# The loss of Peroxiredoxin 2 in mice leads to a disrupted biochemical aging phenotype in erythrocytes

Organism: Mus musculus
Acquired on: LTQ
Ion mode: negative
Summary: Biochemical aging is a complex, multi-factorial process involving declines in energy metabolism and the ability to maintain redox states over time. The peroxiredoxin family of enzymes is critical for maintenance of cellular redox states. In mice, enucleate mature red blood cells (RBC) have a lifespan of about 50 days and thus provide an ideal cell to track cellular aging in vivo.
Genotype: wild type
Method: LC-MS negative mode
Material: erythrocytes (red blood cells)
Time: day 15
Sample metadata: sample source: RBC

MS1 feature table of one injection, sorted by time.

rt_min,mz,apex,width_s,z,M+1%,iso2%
2.67,251.1,1.9e3,5,-,-,-
2.67,329.8,1.6e3,6,-,-,-
2.67,373.8,1.3e3,4,-,-,-
2.68,471.3,8.5e3,2,1,29,-
2.68,356.5,2.6e3,7,-,-,-
2.68,372.2,1.9e3,4,-,-,-
2.68,237.1,2.7e3,5,-,-,-
2.68,206.2,1.9e3,5,-,-,-
2.68,377.8,1.3e3,5,-,-,-
2.69,274.9,1.7e3,3,-,-,-
2.69,264.3,1.3e3,9,-,-,-
2.70,187.1,8.2e3,3,-,-,-
2.70,250.3,2.3e3,11,-,-,-
2.70,272.9,2.2e3,2,-,-,-
2.70,363.4,1.5e3,12,-,-,-
2.71,460.2,2.8e3,5,-,-,-
2.71,265.1,1.7e3,8,-,-,-
2.71,329.3,1.4e3,4,-,-,-
2.71,440.2,1.3e3,10,-,-,-
2.72,299.3,2.3e3,3,-,-,-
2.72,242.2,1.8e3,9,-,-,-
2.72,259.0,1.6e3,6,-,-,-
2.72,260.0,1.4e3,2,-,-,-
2.72,367.2,2.0e3,5,1,37,-
2.73,203.1,5.0e3,5,-,-,-
2.73,160.3,2.0e3,8,-,-,-
2.73,249.2,1.9e3,3,-,-,-
2.73,400.5,1.6e3,5,-,-,-
2.73,508.0,1.3e3,4,-,-,-
2.73,369.1,1.3e3,3,1,37,-
2.74,238.1,5.8e3,2,-,-,-
2.74,333.7,2.2e3,2,-,-,-
2.74,350.6,1.8e3,7,-,-,-
2.74,326.7,1.3e3,12,-,-,-
2.75,328.2,2.2e3,2,-,-,-
2.75,210.1,1.3e3,15,-,-,-
2.75,419.3,1.3e3,3,-,-,-
2.76,177.1,7.1e3,3,-,-,-
2.76,358.9,1.4e3,7,-,-,-
2.77,339.0,1.4e3,6,-,-,-
2.78,334.6,2.2e3,21,-,-,-
2.78,329.6,1.7e3,4,-,-,-
2.78,140.2,1.3e3,13,-,-,-
2.78,250.8,4.0e3,22,-,-,-
2.78,191.2,2.6e3,3,-,-,-
2.78,142.3,1.6e3,14,-,-,-
2.79,558.9,1.3e3,4,-,-,-
2.81,228.9,8.8e3,27,-,-,-
2.81,413.2,4.6e3,2,-,-,-
2.81,120.3,4.0e3,9,-,-,-
2.81,303.2,1.4e3,7,-,-,-
2.81,515.3,6.1e3,2,1,30,19
2.81,412.5,1.3e3,5,-,-,-
2.84,144.3,5.0e3,9,-,-,-
2.84,328.7,2.6e3,19,-,-,-
2.84,417.1,1.3e3,5,-,-,-
2.84,372.8,3.0e3,10,-,-,-
2.84,266.6,2.3e3,5,-,-,-
2.84,418.3,1.5e3,3,-,-,-
2.84,574.1,1.3e3,2,-,-,-
2.85,333.7,2.0e3,7,-,-,-
2.86,330.6,2.4e3,12,-,-,-
2.86,220.2,1.4e3,3,-,-,-
2.87,270.2,3.6e3,3,-,-,-
2.87,363.1,1.5e3,15,-,-,-
2.87,223.1,9.0e3,2,-,-,-
2.87,284.4,5.9e3,6,-,-,-
2.87,285.2,2.1e3,7,-,-,-
2.88,222.3,2.5e3,4,-,-,-
2.88,298.3,1.9e3,8,-,-,-
2.88,313.1,1.7e3,6,-,-,-
2.88,315.2,1.7e3,4,-,-,-
2.89,639.9,4.4e3,4,-,-,-
2.89,316.7,3.9e3,4,-,-,-
2.89,423.2,3.1e3,2,-,-,-
2.89,296.2,2.4e3,5,-,-,-
2.89,264.2,2.0e3,4,-,-,-
2.90,282.0,1.3e4,4,-,-,-
2.90,421.1,9.0e3,3,1,26,-
2.90,238.1,5.9e3,2,-,-,-
2.90,218.2,3.9e3,3,-,-,-
2.90,495.0,3.5e3,3,-,-,-
2.90,641.8,3.1e3,4,1,34,-
2.90,820.0,3.0e3,3,-,-,-
2.90,233.3,2.9e3,3,-,-,-
2.90,311.2,2.8e3,2,-,-,-
2.90,332.1,2.1e3,4,-,-,-
2.90,385.4,1.9e3,3,-,-,-
2.90,371.8,1.7e3,4,-,-,-
2.90,391.0,1.5e3,2,-,-,-
2.90,314.3,1.4e3,6,-,-,-
2.90,496.9,1.3e3,4,-,-,-
2.90,250.2,1.3e3,5,-,-,-
2.90,618.5,1.3e3,2,-,-,-
2.90,419.1,1.6e4,3,1,18,-
2.90,258.6,1.3e4,2,-,-,-
2.90,236.0,1.1e4,3,-,-,-
2.90,272.3,2.3e3,8,-,-,-
2.90,435.1,1.8e3,3,-,-,-
2.90,300.3,1.8e3,2,-,-,-
2.90,495.4,1.4e3,5,-,-,-
2.91,212.3,3.3e3,4,-,-,-
2.91,819.1,3.0e3,2,-,-,-
2.91,329.1,2.2e3,3,-,-,-
2.91,823.1,1.8e3,4,-,-,-
2.91,437.1,1.3e3,2,1,19,-
2.92,178.2,1.1e4,2,-,-,-
2.92,641.1,1.6e3,4,-,-,-
2.93,413.2,3.2e3,2,1,33,-
2.93,242.2,1.5e3,8,-,-,-
2.93,559.4,7.1e3,2,-,-,-
2.93,367.4,1.4e3,5,-,-,-
2.93,502.6,1.3e3,3,-,-,-
2.94,365.5,3.4e3,4,-,-,-
2.94,372.0,1.8e3,8,-,-,-
2.94,315.6,1.7e3,14,-,-,-
2.94,387.0,1.4e3,4,-,-,-
2.95,309.1,1.7e3,5,-,-,-
2.96,156.3,2.3e3,7,-,-,-
2.96,373.2,2.2e3,6,-,-,-
2.97,362.3,1.4e3,3,-,-,-
2.98,439.4,1.3e3,3,-,-,-
2.99,203.1,2.3e3,5,-,-,-
2.99,356.7,1.9e3,12,-,-,-
3.00,334.6,2.2e3,11,-,-,-
3.00,265.3,1.3e3,5,-,-,-
3.01,316.9,2.7e3,2,-,-,-
3.01,266.4,2.1e3,6,-,-,-
3.01,440.5,2.0e3,4,-,-,-
3.01,259.2,1.8e3,4,-,-,-
3.01,329.7,1.4e3,6,-,-,-
3.02,250.9,3.4e3,10,-,-,-
3.02,268.2,2.6e3,3,-,-,-
3.03,328.5,2.4e3,6,-,-,-
3.03,350.5,2.0e3,9,-,-,-
3.03,344.8,1.4e3,7,-,-,-
3.04,266.8,2.7e3,3,-,-,-
3.04,320.6,2.5e3,6,-,-,-
3.05,603.4,4.2e3,2,1,50,20
3.05,414.7,2.5e3,4,-,-,-
3.05,372.4,2.0e3,3,-,-,-
3.05,250.3,1.6e3,11,-,-,-
3.05,556.5,1.6e3,3,-,-,-
3.06,293.1,1.6e3,5,-,-,-
3.07,311.2,7.7e3,2,-,-,-
3.07,316.5,2.9e3,8,-,-,-
3.07,339.2,1.6e3,3,-,-,-
3.07,482.2,1.4e3,2,-,-,-
3.07,365.4,1.3e3,7,-,-,-
3.07,444.1,1.3e3,6,-,-,-
3.08,228.2,8.3e3,3,-,-,-
3.08,142.3,1.9e3,13,-,-,-
3.08,321.7,1.6e3,2,-,-,-
3.08,501.3,1.4e3,3,-,-,-
3.09,228.9,9.1e3,11,-,-,-
3.09,385.1,4.1e3,2,1,39,-
3.09,372.8,2.8e3,9,1,40,-
3.09,439.2,1.9e3,2,-,-,-
3.09,300.5,1.9e3,6,-,-,-
3.09,194.0,1.5e3,4,-,-,-
3.09,401.0,1.3e3,3,1,36,-
3.10,286.3,1.5e3,5,-,-,-
3.10,529.1,1.3e3,2,-,-,-
3.10,357.2,1.3e3,6,-,-,-
3.11,372.4,1.7e3,2,-,-,-
3.12,354.8,1.5e3,4,-,-,-
3.12,329.0,3.2e3,8,-,-,-
3.12,263.0,1.5e3,4,-,-,-
3.13,287.7,1.3e4,3,-,-,-
3.13,506.9,4.6e3,2,1,25,-
3.13,511.0,4.1e3,2,1,18,-
3.13,278.2,2.8e3,5,-,-,-
3.13,140.2,2.3e3,2,-,-,-
3.13,340.8,1.7e3,8,-,-,-
3.13,341.9,1.4e3,4,-,-,-
3.14,462.2,1.3e4,2,1,20,12
3.14,485.9,1.2e4,3,-,-,-
3.14,289.8,1.1e4,2,-,-,-
3.14,305.7,1.1e4,2,-,-,-
3.14,303.7,9.2e3,2,-,-,-
3.14,509.0,7.6e3,3,1,22,-
3.14,325.8,7.1e3,3,1,31,-
3.14,327.8,6.7e3,4,-,-,-
3.14,303.0,5.6e3,2,-,-,-
3.14,280.1,4.4e3,2,-,-,-
3.14,775.8,2.1e3,2,-,-,-
3.14,773.8,1.9e3,2,-,-,-
3.14,266.2,1.4e3,5,-,-,-
3.14,344.0,1.4e3,3,-,-,-
3.14,525.0,1.3e3,3,-,-,-
3.14,647.4,8.0e3,2,1,19,8
3.14,287.8,8.0e3,4,1,32,-
3.14,305.2,5.9e3,4,1,27,-
3.14,307.0,2.5e3,3,-,-,-
3.14,296.5,1.4e3,7,-,-,-
3.14,314.8,1.3e3,3,-,-,-
3.15,385.1,4.3e3,2,-,-,-
3.15,331.2,1.7e3,5,-,-,-
3.15,409.5,1.7e3,7,-,-,-
3.15,411.7,1.7e3,6,-,-,-
